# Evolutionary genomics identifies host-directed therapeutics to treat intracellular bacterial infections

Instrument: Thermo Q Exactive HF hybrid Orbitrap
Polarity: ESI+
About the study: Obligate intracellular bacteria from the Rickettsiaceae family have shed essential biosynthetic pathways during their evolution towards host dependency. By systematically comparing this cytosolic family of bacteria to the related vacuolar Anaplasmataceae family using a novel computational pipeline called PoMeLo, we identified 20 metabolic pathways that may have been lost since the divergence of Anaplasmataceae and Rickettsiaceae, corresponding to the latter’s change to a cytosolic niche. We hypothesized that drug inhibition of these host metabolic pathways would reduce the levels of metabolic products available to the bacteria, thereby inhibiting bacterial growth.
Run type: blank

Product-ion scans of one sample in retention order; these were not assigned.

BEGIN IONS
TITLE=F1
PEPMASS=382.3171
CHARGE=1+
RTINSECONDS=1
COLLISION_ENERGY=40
57.559 73
58.299 52
63.034 63
71.442 56
117.353 60
124.802 76
126.680 62
301.784 100
342.271 60
END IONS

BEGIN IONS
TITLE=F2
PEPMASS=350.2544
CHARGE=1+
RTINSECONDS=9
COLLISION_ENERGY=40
56.051 20
61.973 16
105.074 91
113.060 20
115.095 19
133.105 77
143.091 23
162.197 15
168.210 16
171.121 100
350.256 56
END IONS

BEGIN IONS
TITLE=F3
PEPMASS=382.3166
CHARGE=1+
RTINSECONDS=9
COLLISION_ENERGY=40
75.101 61
88.072 67
140.964 70
300.860 68
301.798 100
END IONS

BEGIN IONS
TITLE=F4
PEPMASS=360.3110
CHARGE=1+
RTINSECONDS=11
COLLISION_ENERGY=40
90.174 95
96.923 100
101.893 86
115.026 90
148.552 99
END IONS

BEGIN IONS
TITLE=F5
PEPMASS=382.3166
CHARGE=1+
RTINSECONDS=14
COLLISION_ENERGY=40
53.490 72
54.610 86
73.381 89
74.387 83
106.281 79
110.236 80
301.802 100
333.997 75
360.452 82
END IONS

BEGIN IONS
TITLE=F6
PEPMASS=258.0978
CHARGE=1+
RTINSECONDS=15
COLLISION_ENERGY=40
70.997 5
93.058 15
106.066 47
186.058 7
258.097 100
END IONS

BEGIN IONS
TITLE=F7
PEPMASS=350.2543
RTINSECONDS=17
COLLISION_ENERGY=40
86.061 14
105.074 98
107.053 21
115.095 17
133.105 91
171.120 100
301.787 27
350.256 53
END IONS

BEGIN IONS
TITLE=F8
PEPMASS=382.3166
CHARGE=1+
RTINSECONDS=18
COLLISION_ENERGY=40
86.018 90
99.888 88
166.186 88
282.293 100
301.809 99
306.818 87
END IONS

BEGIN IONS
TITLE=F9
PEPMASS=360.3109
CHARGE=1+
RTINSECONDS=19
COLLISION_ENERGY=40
71.198 43
75.350 45
97.550 47
142.369 40
150.922 44
166.438 47
289.413 51
301.788 100
344.896 51
END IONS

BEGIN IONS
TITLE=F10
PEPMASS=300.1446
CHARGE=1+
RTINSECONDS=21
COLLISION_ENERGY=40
89.060 4
93.058 9
106.066 50
282.135 4
300.145 100
END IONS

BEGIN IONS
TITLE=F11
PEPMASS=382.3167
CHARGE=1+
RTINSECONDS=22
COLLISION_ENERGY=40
53.124 75
76.888 68
84.367 95
91.593 77
288.360 95
301.800 100
END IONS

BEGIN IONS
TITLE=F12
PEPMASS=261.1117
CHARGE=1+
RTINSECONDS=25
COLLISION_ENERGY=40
107.968 4
133.067 1
217.105 7
243.101 18
261.110 100
END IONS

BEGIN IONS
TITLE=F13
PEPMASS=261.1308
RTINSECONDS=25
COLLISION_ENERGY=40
51.052 7
86.016 9
99.976 7
107.968 17
135.004 7
217.105 46
243.102 100
END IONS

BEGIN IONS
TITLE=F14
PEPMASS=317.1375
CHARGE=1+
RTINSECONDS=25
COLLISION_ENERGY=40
53.902 1
90.000 1
189.805 1
257.111 1
301.801 1
317.139 100
END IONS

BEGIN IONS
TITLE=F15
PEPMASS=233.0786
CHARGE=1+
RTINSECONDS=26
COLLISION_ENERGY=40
73.920 3
133.824 3
151.076 9
233.078 100
END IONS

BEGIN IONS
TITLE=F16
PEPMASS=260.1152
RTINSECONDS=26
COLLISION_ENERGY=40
65.027 1
77.984 1
217.105 4
242.105 8
260.116 100
END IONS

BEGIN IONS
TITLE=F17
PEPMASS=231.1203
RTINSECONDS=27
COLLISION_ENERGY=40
55.965 3
63.996 4
141.001 5
168.103 4
187.061 4
231.121 100
END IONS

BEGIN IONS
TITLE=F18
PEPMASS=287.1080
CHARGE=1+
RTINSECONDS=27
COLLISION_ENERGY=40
63.069 3
69.034 4
101.060 3
113.061 12
117.053 3
196.170 3
243.101 6
287.105 100
END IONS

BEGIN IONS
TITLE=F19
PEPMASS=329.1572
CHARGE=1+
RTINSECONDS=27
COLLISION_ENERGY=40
98.985 100
123.042 19
169.122 9
197.079 16
329.154 67
END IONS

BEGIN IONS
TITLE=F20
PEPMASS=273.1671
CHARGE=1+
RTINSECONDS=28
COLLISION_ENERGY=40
273.081 1
273.135 5
273.168 100
END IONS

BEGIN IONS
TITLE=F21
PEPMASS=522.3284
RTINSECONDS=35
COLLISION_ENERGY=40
59.050 38
67.055 44
69.071 44
81.071 38
88.113 56
93.071 37
95.087 45
97.066 100
99.045 44
101.061 47
102.129 85
123.081 65
301.785 93
517.296 38
END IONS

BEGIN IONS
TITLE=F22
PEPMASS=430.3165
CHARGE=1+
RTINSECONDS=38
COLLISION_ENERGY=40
55.019 47
88.113 85
100.113 84
102.129 41
109.066 40
109.090 27
113.061 41
142.160 86
301.802 64
376.350 29
430.318 100
END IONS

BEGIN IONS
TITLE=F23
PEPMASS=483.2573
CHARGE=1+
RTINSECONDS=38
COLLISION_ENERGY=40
59.050 69
67.962 32
123.043 44
301.799 44
483.260 100
END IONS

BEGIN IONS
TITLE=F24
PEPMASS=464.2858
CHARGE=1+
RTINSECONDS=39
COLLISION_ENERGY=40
73.902 32
116.441 32
129.451 30
266.505 31
301.791 100
END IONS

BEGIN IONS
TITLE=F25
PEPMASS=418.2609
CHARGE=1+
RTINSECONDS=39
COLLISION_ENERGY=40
55.055 71
88.113 65
97.065 80
99.045 77
101.060 100
111.045 75
113.061 50
123.081 76
127.057 94
129.055 56
225.196 55
301.780 77
301.815 46
401.217 68
END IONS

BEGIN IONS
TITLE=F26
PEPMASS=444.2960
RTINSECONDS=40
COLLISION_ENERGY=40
74.098 49
88.113 100
217.891 35
301.802 57
END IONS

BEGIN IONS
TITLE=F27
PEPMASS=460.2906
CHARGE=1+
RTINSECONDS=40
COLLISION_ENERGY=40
65.907 26
74.097 38
88.113 100
99.045 42
101.060 31
119.086 81
136.878 26
230.851 28
301.812 44
END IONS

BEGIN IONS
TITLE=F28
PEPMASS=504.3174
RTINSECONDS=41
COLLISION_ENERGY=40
59.044 37
69.071 40
88.113 100
95.086 47
97.065 86
99.045 55
102.129 72
123.081 59
261.088 41
301.793 88
404.320 41
END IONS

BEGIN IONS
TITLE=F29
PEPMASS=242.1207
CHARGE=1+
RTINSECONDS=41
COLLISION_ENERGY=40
58.942 4
93.058 4
106.066 65
214.090 6
242.121 100
END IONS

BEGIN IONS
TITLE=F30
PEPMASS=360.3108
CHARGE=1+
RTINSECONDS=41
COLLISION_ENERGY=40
54.946 48
55.055 62
178.218 35
234.073 40
237.841 40
267.330 41
301.793 100
END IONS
